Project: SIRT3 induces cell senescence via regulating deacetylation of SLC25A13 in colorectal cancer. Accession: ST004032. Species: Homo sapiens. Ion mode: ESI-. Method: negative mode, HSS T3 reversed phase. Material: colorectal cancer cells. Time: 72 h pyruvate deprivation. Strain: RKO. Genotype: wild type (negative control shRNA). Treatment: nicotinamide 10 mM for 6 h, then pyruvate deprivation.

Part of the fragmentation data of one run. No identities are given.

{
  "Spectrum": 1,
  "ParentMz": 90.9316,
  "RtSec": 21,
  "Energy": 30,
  "mz": [90.9317, 62.9955, 71.0261],
  "ab": [999, 9, 6]
}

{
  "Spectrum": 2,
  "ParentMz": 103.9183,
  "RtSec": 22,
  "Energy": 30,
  "mz": [103.9183, 72.9914, 75.0069, 87.9232, 59.0120],
  "ab": [999, 72, 71, 38, 12]
}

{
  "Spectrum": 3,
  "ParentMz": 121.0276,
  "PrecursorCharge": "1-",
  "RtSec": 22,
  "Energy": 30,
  "mz": [121.0276, 94.0280, 66.0331, 108.0198],
  "ab": [999, 227, 13, 9]
}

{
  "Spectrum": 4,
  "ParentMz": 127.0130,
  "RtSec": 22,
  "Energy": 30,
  "mz": [127.0129, 82.0280, 83.0485, 84.0435, 63.9249, 116.9903],
  "ab": [999, 186, 63, 52, 36, 36]
}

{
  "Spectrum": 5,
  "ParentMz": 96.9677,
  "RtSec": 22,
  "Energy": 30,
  "mz": [78.9572, 96.9675],
  "ab": [999, 192]
}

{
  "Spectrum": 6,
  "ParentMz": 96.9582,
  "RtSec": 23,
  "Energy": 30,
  "mz": [78.9572, 96.9582],
  "ab": [999, 650]
}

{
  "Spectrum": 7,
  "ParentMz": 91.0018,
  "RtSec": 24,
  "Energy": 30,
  "mz": [65.0128, 60.9912, 62.9956],
  "ab": [999, 490, 488]
}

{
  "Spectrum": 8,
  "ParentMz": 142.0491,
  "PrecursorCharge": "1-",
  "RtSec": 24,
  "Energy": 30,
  "mz": [142.0490, 99.0434, 71.0119],
  "ab": [999, 203, 57]
}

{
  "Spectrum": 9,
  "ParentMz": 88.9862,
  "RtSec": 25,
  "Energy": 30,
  "mz": [60.9913, 88.9861, 71.0119, 87.0069, 59.0121],
  "ab": [999, 587, 113, 44, 38]
}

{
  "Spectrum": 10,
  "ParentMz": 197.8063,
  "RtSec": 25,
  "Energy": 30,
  "mz": [197.8064, 162.8373, 160.8403, 103.9184, 141.9107, 61.9866, 122.8923, 153.8982, 123.9001, 169.9059, 154.9038],
  "ab": [999, 838, 304, 205, 127, 91, 68, 60, 47, 39, 25]
}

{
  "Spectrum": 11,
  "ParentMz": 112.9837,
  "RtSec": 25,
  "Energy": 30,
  "mz": [68.9939, 69.0328, 85.0277, 112.9835],
  "ab": [999, 217, 122, 55]
}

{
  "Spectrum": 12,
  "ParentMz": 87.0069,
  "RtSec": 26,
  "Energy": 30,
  "mz": [87.0069, 69.1283, 59.0119, 56.1705],
  "ab": [999, 104, 22, 21]
}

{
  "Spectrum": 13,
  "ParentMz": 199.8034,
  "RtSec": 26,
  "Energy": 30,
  "mz": [199.8034, 162.8374, 164.8344, 103.9183, 143.9079, 61.9866, 124.8896, 125.8973, 155.8950, 139.1109, 69.0880, 171.9031, 156.1013, 156.8987],
  "ab": [999, 604, 553, 158, 106, 63, 49, 48, 43, 28, 22, 21, 14, 14]
}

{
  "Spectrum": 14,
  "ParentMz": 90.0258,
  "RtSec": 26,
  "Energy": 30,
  "mz": [90.0259, 60.9913, 61.9948, 62.9954, 71.0246],
  "ab": [999, 124, 95, 33, 19]
}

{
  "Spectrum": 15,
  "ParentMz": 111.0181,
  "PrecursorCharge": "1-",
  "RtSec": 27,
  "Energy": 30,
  "mz": [111.0181, 67.0283, 68.0123, 67.0169, 84.0437, 83.0116, 60.9641],
  "ab": [999, 18, 14, 12, 11, 10, 8]
}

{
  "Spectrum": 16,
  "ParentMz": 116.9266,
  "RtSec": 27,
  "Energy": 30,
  "mz": [116.9267, 73.0277, 99.9239, 99.0069, 59.0121, 74.0230, 71.0484, 74.0310, 100.9239, 72.0073],
  "ab": [999, 416, 138, 42, 20, 17, 15, 14, 13, 10]
}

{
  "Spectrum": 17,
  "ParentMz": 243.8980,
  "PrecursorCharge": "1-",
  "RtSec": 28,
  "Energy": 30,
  "mz": [61.9866, 243.8980, 197.9048, 124.8892],
  "ab": [999, 456, 426, 69]
}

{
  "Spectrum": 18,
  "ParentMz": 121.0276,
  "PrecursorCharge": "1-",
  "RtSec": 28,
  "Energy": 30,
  "mz": [121.0276, 94.0279, 66.0330, 108.0198],
  "ab": [999, 219, 11, 10]
}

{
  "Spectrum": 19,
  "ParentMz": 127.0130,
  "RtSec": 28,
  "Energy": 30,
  "mz": [127.0131, 82.0279, 69.9312, 83.0483, 69.9280, 84.0437],
  "ab": [999, 250, 69, 65, 60, 43]
}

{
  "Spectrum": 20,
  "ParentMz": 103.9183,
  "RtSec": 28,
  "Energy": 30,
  "mz": [103.9183, 72.9912, 75.0069, 87.9235, 59.0120, 54.9395, 85.9281],
  "ab": [999, 93, 62, 34, 27, 6, 5]
}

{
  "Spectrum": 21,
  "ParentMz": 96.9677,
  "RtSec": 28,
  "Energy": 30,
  "mz": [78.9572, 96.9675],
  "ab": [999, 190]
}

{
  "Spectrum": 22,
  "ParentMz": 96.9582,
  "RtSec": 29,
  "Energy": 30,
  "mz": [78.9572, 96.9583],
  "ab": [999, 689]
}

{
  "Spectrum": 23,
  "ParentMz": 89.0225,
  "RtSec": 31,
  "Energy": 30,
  "mz": [89.0225, 60.9913, 59.0120, 87.0071, 71.0120],
  "ab": [999, 199, 15, 14, 7]
}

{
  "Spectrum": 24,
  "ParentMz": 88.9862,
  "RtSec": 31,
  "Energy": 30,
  "mz": [60.9913, 88.9862, 71.0120, 87.0069],
  "ab": [999, 563, 96, 32]
}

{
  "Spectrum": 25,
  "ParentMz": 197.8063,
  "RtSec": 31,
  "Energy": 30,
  "mz": [197.8063, 162.8373, 160.8403, 103.9183, 141.9107, 61.9866, 122.8923, 153.8981, 123.9000, 169.9058, 154.9041],
  "ab": [999, 879, 331, 235, 132, 75, 66, 54, 50, 43, 23]
}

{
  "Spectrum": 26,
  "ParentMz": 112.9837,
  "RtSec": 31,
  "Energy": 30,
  "mz": [68.9939, 69.0328, 85.0276, 112.9835, 71.0120],
  "ab": [999, 147, 118, 61, 26]
}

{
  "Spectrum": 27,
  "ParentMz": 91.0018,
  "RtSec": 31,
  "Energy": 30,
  "mz": [62.9956, 71.0236, 65.0128],
  "ab": [999, 659, 656]
}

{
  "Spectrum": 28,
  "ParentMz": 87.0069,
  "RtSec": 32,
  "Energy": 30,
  "mz": [87.0069, 69.1301, 69.1265, 59.0120, 53.1582],
  "ab": [999, 45, 44, 26, 17]
}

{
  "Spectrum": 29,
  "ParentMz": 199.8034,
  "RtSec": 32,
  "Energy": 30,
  "mz": [199.8034, 162.8373, 164.8344, 103.9184, 143.9076, 61.9866, 155.8948, 124.8896, 125.8974, 171.9025, 139.1110, 156.1010, 156.8989, 183.1008],
  "ab": [999, 549, 547, 145, 71, 52, 40, 36, 31, 28, 22, 21, 19, 13]
}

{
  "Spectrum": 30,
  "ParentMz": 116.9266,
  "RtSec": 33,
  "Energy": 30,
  "mz": [116.9267, 73.0277, 99.9239, 99.0069, 59.0121, 74.0229, 71.0484, 74.0310, 100.9240, 72.0073],
  "ab": [999, 481, 133, 50, 22, 21, 15, 15, 13, 11]
}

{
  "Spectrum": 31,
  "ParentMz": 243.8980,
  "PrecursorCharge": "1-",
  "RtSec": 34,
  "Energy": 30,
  "mz": [61.9866, 197.9048, 243.8980, 124.8893, 151.9118, 198.9024],
  "ab": [999, 432, 429, 81, 23, 23]
}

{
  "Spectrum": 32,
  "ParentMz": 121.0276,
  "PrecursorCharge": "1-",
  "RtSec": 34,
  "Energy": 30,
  "mz": [121.0276, 94.0279, 108.0197, 66.0332, 93.0329],
  "ab": [999, 202, 16, 14, 5]
}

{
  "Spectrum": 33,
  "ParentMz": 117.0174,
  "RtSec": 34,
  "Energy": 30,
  "mz": [73.0277, 99.9239, 117.0174, 99.0069, 59.0121, 74.0228, 100.9239, 74.0309, 72.0071],
  "ab": [999, 271, 256, 85, 47, 45, 35, 27, 25]
}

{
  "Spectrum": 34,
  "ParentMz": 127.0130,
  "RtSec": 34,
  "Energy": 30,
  "mz": [127.0129, 82.0279, 83.0482],
  "ab": [999, 134, 36]
}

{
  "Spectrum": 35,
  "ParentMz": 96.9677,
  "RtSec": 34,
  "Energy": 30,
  "mz": [78.9572, 96.9675, 79.9554],
  "ab": [999, 182, 25]
}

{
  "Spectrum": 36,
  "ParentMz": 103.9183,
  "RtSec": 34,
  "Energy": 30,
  "mz": [103.9184, 75.0069, 72.9913, 87.9234, 59.0120, 94.1265, 64.0878, 64.0843],
  "ab": [999, 89, 84, 39, 37, 6, 5, 5]
}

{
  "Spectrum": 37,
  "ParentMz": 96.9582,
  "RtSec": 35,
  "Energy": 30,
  "mz": [78.9572, 96.9583, 79.9555],
  "ab": [999, 725, 24]
}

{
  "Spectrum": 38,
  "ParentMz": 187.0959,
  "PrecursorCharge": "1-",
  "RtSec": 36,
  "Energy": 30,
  "mz": [125.0953, 187.0958, 141.8663, 159.8771, 125.8713, 157.8612, 61.9866, 99.9239, 122.8923, 115.9187, 159.8916, 143.8969, 126.0985, 116.9265],
  "ab": [999, 820, 779, 476, 288, 220, 190, 159, 153, 91, 70, 63, 57, 56]
}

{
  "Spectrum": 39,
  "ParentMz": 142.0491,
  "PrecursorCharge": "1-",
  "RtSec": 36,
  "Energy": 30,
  "mz": [142.0491, 99.0432, 123.9000, 100.0388, 119.0527],
  "ab": [999, 208, 60, 54, 45]
}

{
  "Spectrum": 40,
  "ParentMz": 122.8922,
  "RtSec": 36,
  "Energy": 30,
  "mz": [95.0120, 122.8923, 87.9234, 94.0280, 105.9338, 96.0436, 66.0331, 96.0153, 82.0281, 98.1039],
  "ab": [999, 729, 315, 259, 130, 101, 35, 28, 23, 21]
}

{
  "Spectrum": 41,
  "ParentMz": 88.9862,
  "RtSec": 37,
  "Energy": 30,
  "mz": [60.9913, 88.9861, 71.0120, 87.0067, 59.0120],
  "ab": [999, 627, 151, 79, 46]
}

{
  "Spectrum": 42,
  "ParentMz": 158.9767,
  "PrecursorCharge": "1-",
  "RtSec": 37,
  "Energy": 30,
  "mz": [130.9817, 102.9868, 131.9827, 158.9766, 114.9868, 86.9919, 103.9875, 97.0641],
  "ab": [999, 332, 117, 57, 38, 38, 34, 22]
}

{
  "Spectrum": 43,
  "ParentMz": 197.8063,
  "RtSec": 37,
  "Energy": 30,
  "mz": [197.8064, 162.8373, 160.8403, 103.9184, 141.9107, 61.9866, 122.8924, 153.8983, 123.9001, 169.9059, 87.9233, 154.9029],
  "ab": [999, 855, 313, 295, 186, 100, 91, 85, 64, 61, 20, 18]
}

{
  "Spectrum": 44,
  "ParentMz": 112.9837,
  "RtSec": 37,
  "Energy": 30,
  "mz": [68.9939, 69.0328, 85.0276, 112.9836],
  "ab": [999, 174, 125, 53]
}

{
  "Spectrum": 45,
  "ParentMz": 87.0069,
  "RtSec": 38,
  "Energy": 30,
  "mz": [87.0069, 69.1303, 59.0120, 79.6526, 72.3912, 50.4039],
  "ab": [999, 87, 34, 21, 20, 20]
}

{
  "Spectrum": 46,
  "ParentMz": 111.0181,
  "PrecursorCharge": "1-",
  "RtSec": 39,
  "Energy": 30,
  "mz": [111.0181, 67.0283, 83.0485, 68.0123, 68.0236],
  "ab": [999, 19, 13, 13, 9]
}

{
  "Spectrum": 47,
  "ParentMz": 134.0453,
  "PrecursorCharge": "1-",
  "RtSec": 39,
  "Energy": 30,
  "mz": [134.0453, 107.0344, 92.0235],
  "ab": [999, 160, 119]
}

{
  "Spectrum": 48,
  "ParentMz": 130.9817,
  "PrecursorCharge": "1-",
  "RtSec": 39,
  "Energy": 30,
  "mz": [102.9868, 87.0433, 103.9876, 74.9919, 113.0224, 85.0639, 130.9815],
  "ab": [999, 393, 170, 93, 46, 46, 45]
}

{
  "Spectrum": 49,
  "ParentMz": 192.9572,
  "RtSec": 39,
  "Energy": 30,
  "mz": [61.9866, 164.9622, 192.9572, 90.9317, 165.9630, 146.9685, 148.9670, 158.8446, 78.9572],
  "ab": [999, 918, 156, 134, 94, 45, 38, 38, 21]
}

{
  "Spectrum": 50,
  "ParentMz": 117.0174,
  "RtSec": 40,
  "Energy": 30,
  "mz": [73.0277, 99.9239, 117.0174, 99.0070, 67.9739, 74.0229, 59.0121, 100.9239, 71.0484, 74.0309, 72.0072, 104.9844],
  "ab": [999, 233, 232, 93, 66, 53, 40, 39, 35, 29, 26, 25]
}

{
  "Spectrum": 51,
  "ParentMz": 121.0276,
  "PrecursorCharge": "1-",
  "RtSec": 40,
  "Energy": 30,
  "mz": [121.0276, 94.0279, 92.9579, 66.0330, 108.0199, 93.0326],
  "ab": [999, 205, 21, 15, 10, 5]
}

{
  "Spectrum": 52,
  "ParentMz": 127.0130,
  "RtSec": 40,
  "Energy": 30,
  "mz": [127.0131, 82.0280, 69.0615, 84.0434, 83.0119],
  "ab": [999, 267, 199, 92, 53]
}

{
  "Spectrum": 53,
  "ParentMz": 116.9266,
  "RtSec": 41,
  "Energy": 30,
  "mz": [116.9266, 73.0277, 99.9239, 99.0068, 74.0310, 74.0230, 59.0122, 72.0073, 71.0485, 100.9240],
  "ab": [999, 624, 124, 59, 28, 26, 23, 18, 18, 15]
}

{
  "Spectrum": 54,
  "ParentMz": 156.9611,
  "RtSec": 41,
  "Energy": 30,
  "mz": [128.9661, 102.9868, 156.9611, 89.0226, 129.0025, 125.8713, 103.9875, 88.9861, 129.9670, 113.0589, 74.9920, 122.8925, 114.0541, 114.0904],
  "ab": [999, 980, 457, 277, 261, 176, 115, 107, 105, 101, 68, 53, 46, 38]
}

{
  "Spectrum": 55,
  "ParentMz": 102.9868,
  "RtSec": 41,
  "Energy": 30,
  "mz": [74.9920, 57.0328, 59.0120, 73.0275, 75.9926, 102.9869, 74.9596],
  "ab": [999, 625, 294, 92, 88, 44, 40]
}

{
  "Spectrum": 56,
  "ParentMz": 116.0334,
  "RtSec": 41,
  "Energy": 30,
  "mz": [73.0277, 99.9239, 116.0334, 99.0069, 74.0229, 98.0230, 59.0121, 88.0387, 72.0437, 71.0485],
  "ab": [999, 173, 127, 90, 50, 38, 38, 36, 31, 28]
}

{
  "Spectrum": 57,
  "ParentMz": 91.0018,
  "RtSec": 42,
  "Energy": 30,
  "mz": [69.1603, 65.0128, 54.1277, 61.6713, 51.4893],
  "ab": [999, 377, 213, 192, 183]
}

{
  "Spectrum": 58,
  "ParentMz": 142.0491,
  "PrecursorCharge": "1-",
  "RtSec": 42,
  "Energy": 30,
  "mz": [142.0492, 75.0069, 68.2711, 99.0433, 96.8337, 96.8398, 68.2741, 52.5154, 54.4789],
  "ab": [999, 613, 489, 215, 128, 121, 87, 61, 55]
}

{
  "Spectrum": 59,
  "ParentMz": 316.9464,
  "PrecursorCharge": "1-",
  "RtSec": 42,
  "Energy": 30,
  "mz": [112.9837, 180.9714, 113.9872],
  "ab": [999, 54, 20]
}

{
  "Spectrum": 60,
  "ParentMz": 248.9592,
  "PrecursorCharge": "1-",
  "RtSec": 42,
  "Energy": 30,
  "mz": [112.9837],
  "ab": [999]
}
